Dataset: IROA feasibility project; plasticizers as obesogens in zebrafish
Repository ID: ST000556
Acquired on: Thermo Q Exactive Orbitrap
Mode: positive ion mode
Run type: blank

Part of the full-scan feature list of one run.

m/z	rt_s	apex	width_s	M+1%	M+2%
127.111	949	2.0e5	3	-	-
88.076	951	1.7e5	14	-	-
74.060	953	1.5e5	31	-	-
88.076	959	1.6e5	4	-	-
88.076	961	1.5e5	2	-	-
315.252	962	9.3e5	4	20	3
337.235	962	3.3e5	3	20	3
332.279	962	2.7e5	4	21	3
313.273	964	1.8e5	4	22	-
331.282	965	5.2e5	4	-	-
256.263	965	1.9e5	3	19	-
127.111	969	2.0e5	3	10	-
282.279	970	1.5e5	4	19	-
85.076	972	2.1e5	1	-	-
462.360	980	2.7e5	22	-	-
445.334	983	2.2e5	23	-	-
434.230	983	2.0e7	114	30	-
467.317	983	4.4e5	22	-	-
436.229	985	1.1e6	114	-	-
369.351	985	1.7e5	123	-	-
88.076	987	1.6e5	27	-	-
413.264	998	1.4e6	6	-	-
149.023	998	8.9e5	6	-	-
391.284	998	5.1e6	6	25	4
279.158	998	2.0e5	7	-	-
414.270	999	3.7e5	6	-	-
223.063	1001	1.4e5	3	-	-
628.195	1002	7.8e5	3	57	42
633.145	1002	2.2e5	3	64	46
371.100	1002	2.0e5	3	33	20
88.076	1012	2.5e5	32	5	-
171.149	1012	3.5e5	609	-	-
90.976	1012	2.0e5	34	-	-
102.074	1017	2.4e5	39	-	-
165.113	1018	2.4e5	77	-	-
101.071	1018	4.7e6	66	-	-
247.166	1018	1.1e6	105	13	-
338.342	1018	6.7e5	5	24	-
143.081	1018	3.4e5	152	-	-
113.071	1021	1.8e7	2	5	-
123.055	1021	5.9e5	3	-	-
136.086	1021	5.5e5	3	8	-
117.065	1021	3.0e5	2	-	-
73.052	1021	3.0e5	4	-	-
152.082	1021	2.5e5	5	-	-
97.052	1021	1.5e5	3	-	-
74.060	1021	3.1e5	15	-	-
83.060	1022	1.0e7	5	5	-
124.087	1022	6.0e6	3	-	-
96.068	1022	1.3e6	4	-	-
163.098	1022	1.1e6	8	-	-
122.071	1022	1.1e6	9	-	-
124.063	1022	9.9e5	3	-	-
148.087	1022	6.8e5	5	-	-
97.076	1022	4.2e5	4	6	18
72.044	1022	3.7e5	5	-	-
99.055	1022	1.3e7	4	5	-
125.071	1022	8.6e6	4	-	-
95.060	1022	2.1e6	6	6	-
98.071	1022	8.1e5	4	-	-
192.101	1022	6.4e5	3	-	-
165.089	1022	4.6e5	4	-	-
109.076	1022	4.3e5	6	9	-
108.056	1022	3.1e5	2	-	-
159.067	1022	2.6e5	5	-	-
138.102	1022	2.0e5	3	-	-
200.093	1022	2.4e5	5	-	-
191.092	1022	2.8e5	5	-	-
105.045	1022	1.1e6	5	7	-
151.074	1022	9.3e5	4	-	-
110.047	1022	8.9e5	4	-	-
126.074	1022	5.3e5	4	-	-
126.078	1022	5.3e5	6	-	-
136.050	1022	3.4e5	4	5	-
109.063	1022	3.1e5	4	-	-
80.050	1022	2.7e5	4	-	-
109.040	1022	1.9e5	5	-	-
166.097	1023	1.3e6	39	-	-
79.042	1023	5.3e5	4	-	-
189.113	1023	4.9e5	5	-	-
122.047	1023	2.7e5	4	-	-
161.094	1023	2.2e5	5	-	-
166.085	1023	2.0e5	5	-	-
199.085	1023	2.0e5	4	-	-
82.042	1023	1.8e5	3	-	-
121.063	1023	1.5e6	9	-	-
82.048	1023	1.0e6	3	-	-
197.103	1023	8.4e5	6	-	-
215.115	1023	3.1e5	5	-	-
140.058	1023	2.5e5	5	-	-
178.084	1023	1.6e5	6	-	-
96.055	1023	1.0e6	6	-	-
106.052	1023	4.8e5	5	-	-
104.037	1024	2.2e5	4	-	-
108.068	1024	4.7e7	7	7	-
107.060	1024	2.1e7	7	-	-
174.090	1024	2.0e7	5	9	-
84.056	1024	5.2e6	6	3	-
126.066	1024	4.1e6	6	-	-
138.066	1024	1.0e6	6	8	-
79.029	1024	8.8e5	2	-	-
188.105	1024	8.6e5	7	-	-
111.055	1024	6.6e5	7	-	-
206.116	1024	5.9e5	5	-	-
100.039	1024	4.9e5	8	-	-
220.119	1024	4.7e5	7	-	-
111.079	1024	3.5e5	10	-	-
179.093	1024	1.3e7	8	9	-
167.092	1024	1.2e7	6	7	-
149.095	1024	1.3e6	7	9	-
125.082	1024	6.1e5	6	-	-
229.131	1024	6.1e5	5	17	-
137.082	1024	4.0e5	7	-	-
175.086	1024	2.1e5	5	-	-
168.089	1024	1.7e5	5	-	-
81.045	1025	2.6e7	10	5	-
133.063	1025	1.4e7	7	7	-
147.079	1025	2.6e6	7	-	-
190.108	1025	6.0e5	6	-	-
148.074	1025	2.3e5	7	-	-
134.060	1025	1.6e5	7	-	-
127.069	1025	2.3e5	6	-	-
148.082	1025	1.7e5	8	-	-
203.112	1025	5.0e5	7	-	-
109.065	1025	2.7e5	2	-	-
93.040	1026	1.8e5	8	-	-
123.043	1026	1.7e5	2	-	-
97.039	1026	2.0e5	9	-	-
243.135	1026	6.4e5	7	-	-
166.061	1026	1.8e5	5	-	-
202.108	1026	5.0e6	7	-	-
112.063	1026	3.1e6	9	7	-
153.089	1026	1.8e6	11	7	-
109.065	1026	2.5e5	3	-	-
98.047	1026	3.5e6	7	-	-
92.037	1026	3.0e6	8	-	-
82.042	1026	2.3e5	7	-	-
81.064	1027	1.5e5	4	-	-
150.066	1027	2.0e5	8	-	-
108.056	1027	4.6e5	5	-	-
176.105	1028	1.3e7	8	9	-
177.102	1028	1.6e5	7	-	-
84.064	1029	1.8e5	6	-	-
121.059	1030	5.8e5	18	-	-
123.042	1030	1.7e5	3	-	-
79.029	1030	1.9e6	10	5	-
122.059	1030	5.1e5	10	-	-
150.079	1030	5.0e5	9	9	-
91.029	1030	3.9e5	7	-	-
161.081	1030	4.3e7	8	9	-
149.082	1030	3.3e7	10	7	-
134.071	1030	2.7e6	6	-	-
132.055	1030	1.3e6	7	-	-
162.079	1030	6.2e5	7	8	-
135.079	1031	5.5e7	9	7	-
94.052	1031	1.7e7	8	5	-
120.055	1031	9.5e6	17	-	-
136.076	1031	5.4e5	9	-	-
82.052	1031	2.2e6	11	-	-
124.076	1031	2.0e5	9	-	-
123.079	1032	1.9e7	10	7	-
135.039	1032	2.1e5	3	-	-
110.071	1037	4.8e5	12	6	-
93.045	1038	1.1e6	19	-	-
84.068	1038	2.9e5	8	-	-
86.024	1039	2.3e5	4	-	-
92.037	1041	2.8e5	4	-	-
